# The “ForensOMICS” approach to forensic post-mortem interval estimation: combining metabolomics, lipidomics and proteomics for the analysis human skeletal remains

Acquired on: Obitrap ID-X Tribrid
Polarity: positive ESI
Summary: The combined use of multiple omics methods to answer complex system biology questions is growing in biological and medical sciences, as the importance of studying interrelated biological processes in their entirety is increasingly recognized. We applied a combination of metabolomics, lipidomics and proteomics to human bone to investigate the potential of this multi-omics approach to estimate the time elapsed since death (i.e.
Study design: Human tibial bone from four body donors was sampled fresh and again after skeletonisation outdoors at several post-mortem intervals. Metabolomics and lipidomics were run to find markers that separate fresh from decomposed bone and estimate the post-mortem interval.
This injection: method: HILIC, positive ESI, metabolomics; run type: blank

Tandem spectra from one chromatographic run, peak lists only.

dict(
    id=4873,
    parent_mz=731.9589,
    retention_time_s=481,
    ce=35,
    ms2={89.060: 1.000, 91.860: 0.142, 133.087: 0.451, 324.852: 0.150, 471.561: 0.180, 494.669: 0.160}
)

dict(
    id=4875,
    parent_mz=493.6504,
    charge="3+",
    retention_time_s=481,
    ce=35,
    ms2={133.086: 0.745, 147.330: 0.494, 147.349: 0.566, 147.358: 1.000, 147.368: 0.657, 147.376: 0.427, 147.386: 0.541, 173.457: 0.490, 173.464: 0.464, 340.909: 0.398, 346.838: 0.417, 405.571: 0.427, 546.827: 0.483, 930.304: 0.576}
)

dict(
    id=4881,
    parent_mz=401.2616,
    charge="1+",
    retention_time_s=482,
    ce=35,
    ms2={89.060: 1.000, 95.863: 0.576, 108.048: 0.628, 383.763: 0.717}
)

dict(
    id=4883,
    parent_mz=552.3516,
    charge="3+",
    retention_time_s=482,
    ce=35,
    ms2={158.582: 0.339, 173.459: 0.693, 177.112: 0.682, 221.137: 0.365, 228.745: 0.338, 235.744: 0.380, 247.780: 0.373, 253.514: 0.385, 283.175: 0.374, 360.083: 0.344, 535.457: 1.000, 846.242: 0.404, 1309.885: 0.423, 1416.871: 0.447}
)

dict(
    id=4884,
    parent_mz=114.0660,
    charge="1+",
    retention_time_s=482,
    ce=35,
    ms2={51.004: 0.206, 52.246: 0.154, 54.646: 0.186, 54.660: 0.165, 65.644: 0.183, 65.662: 0.158, 67.346: 0.178, 68.495: 0.168, 91.713: 0.151, 94.674: 0.164, 114.066: 1.000}
)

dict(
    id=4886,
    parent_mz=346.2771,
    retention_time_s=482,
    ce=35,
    ms2={75.026: 0.419, 93.036: 1.000, 204.086: 0.286, 304.230: 0.825}
)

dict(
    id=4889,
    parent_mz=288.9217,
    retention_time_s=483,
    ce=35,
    ms2={57.070: 1.000, 68.976: 0.206, 90.976: 0.625, 140.080: 0.269, 160.975: 0.256, 171.138: 0.513}
)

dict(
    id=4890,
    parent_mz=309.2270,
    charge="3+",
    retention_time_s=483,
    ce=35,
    ms2={119.715: 0.146, 132.978: 0.143, 142.124: 0.175, 143.250: 0.132, 156.111: 0.148, 162.428: 0.147, 173.461: 1.000, 178.790: 0.165, 228.361: 0.183, 243.309: 0.160, 380.756: 0.193, 500.466: 0.225, 577.282: 0.203, 634.273: 0.217}
)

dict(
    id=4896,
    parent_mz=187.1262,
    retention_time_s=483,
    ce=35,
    ms2={59.988: 0.149, 88.021: 0.708, 100.957: 0.202, 118.967: 1.000, 119.975: 0.780, 132.077: 0.164, 141.983: 0.271}
)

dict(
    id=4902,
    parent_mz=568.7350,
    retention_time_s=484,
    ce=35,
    ms2={78.900: 0.332, 81.901: 0.387, 89.059: 1.000, 91.906: 0.446, 133.086: 0.881, 155.047: 0.385, 164.991: 0.337, 180.911: 0.365, 183.163: 0.348, 332.943: 0.454, 427.064: 0.437}
)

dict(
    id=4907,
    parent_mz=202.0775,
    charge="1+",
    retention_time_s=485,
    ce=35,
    ms2={57.945: 0.033, 102.091: 0.054, 145.109: 0.033, 202.077: 1.000}
)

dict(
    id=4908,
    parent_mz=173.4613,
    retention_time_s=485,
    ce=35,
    ms2={54.989: 0.792, 56.018: 0.948, 135.983: 0.949, 140.828: 1.000}
)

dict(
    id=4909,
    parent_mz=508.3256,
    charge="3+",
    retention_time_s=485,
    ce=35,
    ms2={133.086: 0.382, 156.518: 0.079, 157.130: 0.090, 167.687: 0.092, 169.164: 0.096, 170.212: 0.081, 173.460: 1.000, 181.953: 0.086, 239.128: 0.089, 242.462: 0.091, 350.849: 0.115, 388.959: 0.085, 491.432: 0.191, 1272.612: 0.104}
)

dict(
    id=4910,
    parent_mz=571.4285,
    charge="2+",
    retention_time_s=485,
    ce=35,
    ms2={133.085: 1.000, 147.336: 0.379, 147.346: 0.503, 147.357: 0.643, 147.365: 0.521, 147.385: 0.370, 147.411: 0.321, 173.460: 0.707, 243.002: 0.365, 265.973: 0.374, 300.624: 0.338, 316.903: 0.347, 328.716: 0.316, 898.678: 0.383}
)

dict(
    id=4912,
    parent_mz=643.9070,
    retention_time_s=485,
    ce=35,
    ms2={89.059: 1.000, 133.085: 0.995, 177.112: 0.628, 248.210: 0.224, 266.737: 0.218, 306.193: 0.236, 408.392: 0.243}
)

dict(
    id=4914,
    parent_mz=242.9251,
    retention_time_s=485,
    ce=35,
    ms2={64.889: 0.739, 81.077: 0.773, 106.950: 0.934, 142.051: 0.719, 208.114: 1.000, 234.234: 0.846, 239.868: 0.890}
)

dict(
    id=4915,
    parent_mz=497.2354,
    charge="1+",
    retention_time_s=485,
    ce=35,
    ms2={164.852: 0.138, 194.766: 0.120, 268.953: 0.122, 320.141: 0.118, 439.760: 0.115, 442.845: 0.108, 497.236: 1.000}
)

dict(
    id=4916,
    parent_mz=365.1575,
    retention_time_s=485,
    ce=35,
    ms2={86.006: 0.140, 219.088: 0.145, 243.836: 0.161, 269.224: 0.155, 365.158: 1.000}
)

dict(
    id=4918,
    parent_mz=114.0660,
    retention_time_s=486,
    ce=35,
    ms2={50.908: 0.138, 82.898: 0.165, 114.066: 1.000}
)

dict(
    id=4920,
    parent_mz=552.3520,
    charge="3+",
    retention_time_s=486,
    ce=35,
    ms2={173.453: 0.323, 173.461: 1.000, 177.112: 0.280, 453.931: 0.216, 465.257: 0.223, 513.457: 0.238, 535.455: 0.414, 726.804: 0.213, 734.903: 0.245, 778.974: 0.214, 833.345: 0.230, 1058.700: 0.350, 1105.832: 0.226, 1144.271: 0.284}
)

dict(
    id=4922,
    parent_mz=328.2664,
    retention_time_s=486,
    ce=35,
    ms2={75.026: 0.294, 89.060: 0.272, 93.036: 1.000, 98.984: 0.307, 117.073: 0.289, 133.086: 0.259, 283.175: 0.304, 312.344: 0.209}
)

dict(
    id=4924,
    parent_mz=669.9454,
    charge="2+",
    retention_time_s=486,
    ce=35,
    ms2={124.897: 0.246, 128.320: 0.286, 143.874: 0.236, 154.026: 0.284, 173.118: 0.292, 173.458: 1.000, 178.862: 0.287, 197.523: 0.316, 199.587: 0.282, 296.374: 0.318, 386.917: 0.323, 701.071: 0.344, 741.864: 0.373, 1145.748: 0.355}
)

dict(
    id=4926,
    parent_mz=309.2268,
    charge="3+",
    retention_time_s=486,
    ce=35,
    ms2={157.548: 0.308, 171.385: 0.288, 173.458: 1.000, 173.466: 0.302, 182.156: 0.295, 202.323: 0.315, 212.707: 0.316, 241.431: 0.305, 250.881: 0.348, 276.304: 0.319, 306.722: 0.347, 355.233: 0.338, 498.552: 0.402, 552.382: 0.348}
)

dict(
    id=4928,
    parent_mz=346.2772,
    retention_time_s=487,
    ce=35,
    ms2={75.026: 0.243, 93.036: 0.986, 111.130: 0.198, 130.144: 0.315, 139.979: 0.227, 239.298: 0.208, 246.112: 0.197, 304.229: 1.000, 312.086: 0.185}
)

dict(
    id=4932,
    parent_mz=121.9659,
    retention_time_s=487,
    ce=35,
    ms2={54.077: 0.540, 82.901: 0.464, 93.002: 0.567, 93.057: 1.000}
)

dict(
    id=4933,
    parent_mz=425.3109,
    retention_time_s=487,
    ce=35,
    ms2={77.413: 0.066, 82.866: 0.079, 119.657: 0.065, 137.577: 0.067, 173.458: 1.000, 182.491: 0.071, 277.547: 0.080, 334.981: 0.078, 349.176: 0.072}
)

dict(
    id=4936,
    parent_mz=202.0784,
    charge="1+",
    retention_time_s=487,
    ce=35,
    ms2={54.018: 0.034, 102.091: 0.073, 144.954: 0.029, 150.098: 0.031, 174.917: 0.031, 202.077: 1.000}
)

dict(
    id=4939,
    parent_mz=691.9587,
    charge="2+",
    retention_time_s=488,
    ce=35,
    ms2={164.630: 0.396, 173.461: 1.000, 190.194: 0.423, 237.551: 0.490, 255.116: 0.439, 267.444: 0.421, 270.846: 0.434, 393.869: 0.504, 396.944: 0.436, 527.131: 0.437, 574.124: 0.546, 893.483: 0.470, 1033.627: 0.502, 1101.729: 0.629}
)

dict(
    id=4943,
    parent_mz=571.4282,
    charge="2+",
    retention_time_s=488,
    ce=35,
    ms2={133.085: 0.367, 169.190: 0.107, 173.457: 1.000, 173.467: 0.273, 183.811: 0.121, 183.821: 0.130, 213.306: 0.110, 285.116: 0.154, 372.861: 0.130, 458.669: 0.163, 563.417: 0.147, 700.474: 0.138, 732.081: 0.141, 948.851: 0.137}
)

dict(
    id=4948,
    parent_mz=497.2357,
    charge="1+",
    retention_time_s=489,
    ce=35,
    ms2={69.947: 0.080, 78.969: 0.079, 167.799: 0.078, 167.998: 0.086, 245.204: 0.096, 330.128: 0.078, 385.412: 0.088, 407.273: 0.081, 497.236: 1.000}
)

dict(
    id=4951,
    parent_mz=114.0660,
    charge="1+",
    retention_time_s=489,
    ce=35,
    ms2={50.464: 0.246, 52.765: 0.243, 57.835: 0.242, 60.295: 0.261, 61.265: 0.251, 71.847: 0.259, 72.242: 0.224, 81.618: 0.259, 90.499: 0.276, 96.942: 0.257, 109.283: 0.254, 114.066: 1.000}
)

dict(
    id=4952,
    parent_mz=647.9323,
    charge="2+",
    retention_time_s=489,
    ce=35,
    ms2={133.087: 0.421, 147.333: 0.384, 147.341: 0.596, 147.350: 0.594, 147.360: 1.000, 147.370: 0.579, 147.381: 0.397, 155.449: 0.494, 158.491: 0.484, 173.462: 0.600, 216.194: 0.521, 224.821: 0.517, 414.333: 0.519, 1249.793: 0.741}
)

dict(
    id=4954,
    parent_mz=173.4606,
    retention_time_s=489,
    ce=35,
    ms2={51.715: 0.459, 59.703: 0.522, 62.433: 0.557, 64.939: 0.540, 67.942: 0.555, 80.683: 0.643, 83.514: 0.515, 94.631: 0.579, 102.355: 0.588, 119.917: 0.646, 173.463: 1.000}
)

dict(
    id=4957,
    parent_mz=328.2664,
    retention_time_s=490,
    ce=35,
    ms2={75.026: 0.293, 86.994: 0.160, 89.059: 0.409, 93.036: 1.000, 98.984: 0.348, 108.866: 0.166, 133.085: 0.222, 230.005: 0.191, 261.799: 0.165, 270.241: 0.169, 283.175: 0.465, 304.229: 0.234}
)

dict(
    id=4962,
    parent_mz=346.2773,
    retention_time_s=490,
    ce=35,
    ms2={75.026: 0.495, 75.900: 0.217, 93.036: 0.741, 114.094: 0.220, 117.073: 0.342, 128.938: 0.190, 236.892: 0.204, 260.924: 0.215, 304.230: 1.000, 315.382: 0.197}
)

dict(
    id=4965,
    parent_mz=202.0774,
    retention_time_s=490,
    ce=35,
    ms2={77.947: 0.031, 102.091: 0.039, 138.156: 0.032, 198.139: 0.037, 202.077: 1.000}
)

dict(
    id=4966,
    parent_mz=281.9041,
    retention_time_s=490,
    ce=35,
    ms2={120.906: 0.627, 156.035: 0.596, 158.030: 1.000, 161.184: 0.588}
)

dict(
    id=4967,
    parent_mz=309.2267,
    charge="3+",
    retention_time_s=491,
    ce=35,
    ms2={173.455: 1.000, 173.465: 0.784, 183.490: 0.357, 184.574: 0.387, 211.492: 0.355, 225.317: 0.362, 245.378: 0.361, 257.876: 0.366, 332.730: 0.387, 405.855: 0.343, 425.611: 0.349, 528.668: 0.369, 590.463: 0.410, 841.950: 0.366}
)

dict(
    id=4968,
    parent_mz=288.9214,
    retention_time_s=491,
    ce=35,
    ms2={57.070: 0.612, 90.976: 0.601, 164.908: 0.257, 171.137: 1.000, 181.212: 0.273, 198.035: 0.266}
)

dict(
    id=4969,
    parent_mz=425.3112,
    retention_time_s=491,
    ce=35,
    ms2={105.987: 0.947, 133.085: 0.808, 133.108: 0.903, 140.142: 0.977, 180.999: 1.000, 194.181: 0.800, 213.915: 0.881, 233.134: 0.897, 265.272: 0.880}
)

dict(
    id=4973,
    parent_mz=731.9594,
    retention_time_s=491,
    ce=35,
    ms2={89.060: 1.000, 107.130: 0.280, 109.004: 0.348, 116.107: 0.273, 133.086: 0.895, 221.140: 0.391, 264.966: 0.276, 299.193: 0.317, 338.706: 0.288, 418.429: 0.318, 626.844: 0.348}
)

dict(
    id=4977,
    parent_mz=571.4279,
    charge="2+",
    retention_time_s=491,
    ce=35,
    ms2={131.070: 0.245, 133.086: 1.000, 157.602: 0.266, 158.115: 0.240, 173.457: 0.493, 177.112: 0.516, 190.131: 0.249, 312.388: 0.284, 367.970: 0.266, 389.018: 0.342, 635.052: 0.255, 670.205: 0.274, 850.648: 0.321, 965.290: 0.322}
)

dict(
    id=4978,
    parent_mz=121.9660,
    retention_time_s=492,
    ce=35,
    ms2={51.028: 0.894, 92.065: 0.952, 94.065: 1.000, 116.972: 0.837}
)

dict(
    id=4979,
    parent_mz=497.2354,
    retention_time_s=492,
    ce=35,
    ms2={129.020: 0.451, 138.000: 0.424, 244.116: 0.437, 244.741: 0.454, 251.105: 0.453, 294.908: 0.477, 340.415: 0.498, 383.330: 0.490, 497.237: 1.000}
)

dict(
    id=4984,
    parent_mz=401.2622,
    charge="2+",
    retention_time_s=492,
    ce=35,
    ms2={138.556: 0.127, 172.449: 0.130, 173.452: 0.198, 173.460: 1.000, 227.173: 0.130, 277.211: 0.155, 278.247: 0.130, 301.684: 0.146, 334.836: 0.180, 342.442: 0.146, 403.023: 0.186, 450.231: 0.151, 482.635: 0.160, 525.104: 0.161}
)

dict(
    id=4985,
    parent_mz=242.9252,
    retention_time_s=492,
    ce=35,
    ms2={89.942: 1.000, 223.982: 0.706, 227.920: 0.685}
)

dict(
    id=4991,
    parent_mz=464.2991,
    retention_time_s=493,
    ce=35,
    ms2={89.059: 1.000, 133.086: 0.672, 195.217: 0.348, 271.033: 0.377, 278.981: 0.373, 284.725: 0.392, 341.339: 0.351}
)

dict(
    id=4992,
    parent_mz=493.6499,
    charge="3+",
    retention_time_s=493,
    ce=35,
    ms2={133.085: 0.520, 134.904: 0.242, 140.503: 0.294, 146.888: 0.238, 152.932: 0.215, 160.975: 0.271, 173.459: 1.000, 177.112: 0.350, 191.904: 0.313, 206.041: 0.249, 209.775: 0.257, 210.767: 0.260, 553.887: 0.348, 1332.859: 0.352}
)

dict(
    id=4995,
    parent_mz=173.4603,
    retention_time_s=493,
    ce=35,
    ms2={50.340: 0.950, 63.010: 0.786, 69.616: 0.810, 77.551: 0.877, 79.088: 0.948, 81.328: 0.869, 130.431: 1.000, 148.924: 0.890, 158.470: 0.888}
)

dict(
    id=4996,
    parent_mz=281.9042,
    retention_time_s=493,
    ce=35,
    ms2={62.945: 0.292, 87.044: 0.367, 90.976: 1.000, 96.105: 0.296, 96.109: 0.267, 112.840: 0.291, 115.878: 0.270, 123.938: 0.287, 136.892: 0.322, 152.067: 0.287, 173.199: 0.306}
)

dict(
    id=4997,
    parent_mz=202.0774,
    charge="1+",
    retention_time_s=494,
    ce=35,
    ms2={88.923: 0.037, 102.091: 0.071, 127.065: 0.033, 154.140: 0.039, 185.130: 0.038, 202.077: 1.000}
)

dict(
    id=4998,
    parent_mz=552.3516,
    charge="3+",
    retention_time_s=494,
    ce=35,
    ms2={136.546: 0.141, 167.937: 0.141, 173.458: 1.000, 177.111: 0.323, 189.390: 0.149, 198.762: 0.145, 212.062: 0.144, 218.215: 0.140, 220.049: 0.153, 412.902: 0.169, 462.754: 0.300, 506.743: 0.263, 535.455: 0.201, 878.265: 0.203}
)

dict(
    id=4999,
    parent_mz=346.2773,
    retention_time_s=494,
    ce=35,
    ms2={67.911: 0.233, 75.026: 0.389, 93.036: 1.000, 116.052: 0.262, 117.073: 0.459, 125.951: 0.232, 133.151: 0.221, 171.813: 0.248, 285.243: 0.228, 304.230: 0.848}
)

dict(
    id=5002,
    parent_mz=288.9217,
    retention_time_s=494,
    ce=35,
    ms2={57.070: 0.785, 90.976: 0.982, 98.014: 0.295, 161.828: 0.304, 171.130: 0.325, 171.138: 1.000}
)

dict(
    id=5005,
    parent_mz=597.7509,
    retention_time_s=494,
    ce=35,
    ms2={86.891: 0.571, 87.043: 0.628, 89.060: 0.864, 133.086: 1.000, 134.123: 0.658, 212.186: 0.635, 243.799: 0.530, 304.982: 0.629, 381.294: 0.627, 586.237: 0.661}
)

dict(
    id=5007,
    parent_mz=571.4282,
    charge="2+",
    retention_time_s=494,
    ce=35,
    ms2={133.085: 0.267, 172.561: 0.091, 173.460: 1.000, 177.111: 0.158, 194.818: 0.100, 222.640: 0.093, 224.634: 0.098, 239.026: 0.099, 301.946: 0.102, 429.129: 0.104, 437.276: 0.134, 455.104: 0.114, 503.724: 0.115, 518.570: 0.106}
)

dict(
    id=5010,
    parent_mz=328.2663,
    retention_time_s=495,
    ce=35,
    ms2={75.026: 0.400, 86.042: 0.198, 89.059: 0.704, 93.036: 1.000, 96.109: 0.265, 98.984: 0.500, 116.052: 0.311, 117.073: 0.409, 133.085: 0.344, 148.898: 0.204, 171.161: 0.223, 186.234: 0.205, 213.827: 0.210, 283.174: 0.442}
)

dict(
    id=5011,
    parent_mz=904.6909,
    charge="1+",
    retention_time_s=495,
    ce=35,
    ms2={114.018: 0.563, 142.902: 0.648, 143.880: 0.848, 158.968: 0.829, 260.871: 0.849, 312.928: 0.850, 320.850: 0.840, 497.222: 0.938, 516.395: 1.000}
)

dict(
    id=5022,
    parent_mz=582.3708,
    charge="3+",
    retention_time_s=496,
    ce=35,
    ms2={147.349: 0.216, 147.357: 0.521, 147.365: 0.373, 147.373: 0.302, 173.461: 0.412, 220.694: 0.232, 250.827: 0.214, 281.295: 0.478, 282.279: 0.679, 537.534: 1.000, 637.377: 0.235, 1322.048: 0.239, 1375.312: 0.300, 1563.636: 0.266}
)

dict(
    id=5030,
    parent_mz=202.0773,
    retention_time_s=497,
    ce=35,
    ms2={102.091: 0.055, 130.148: 0.029, 202.077: 1.000}
)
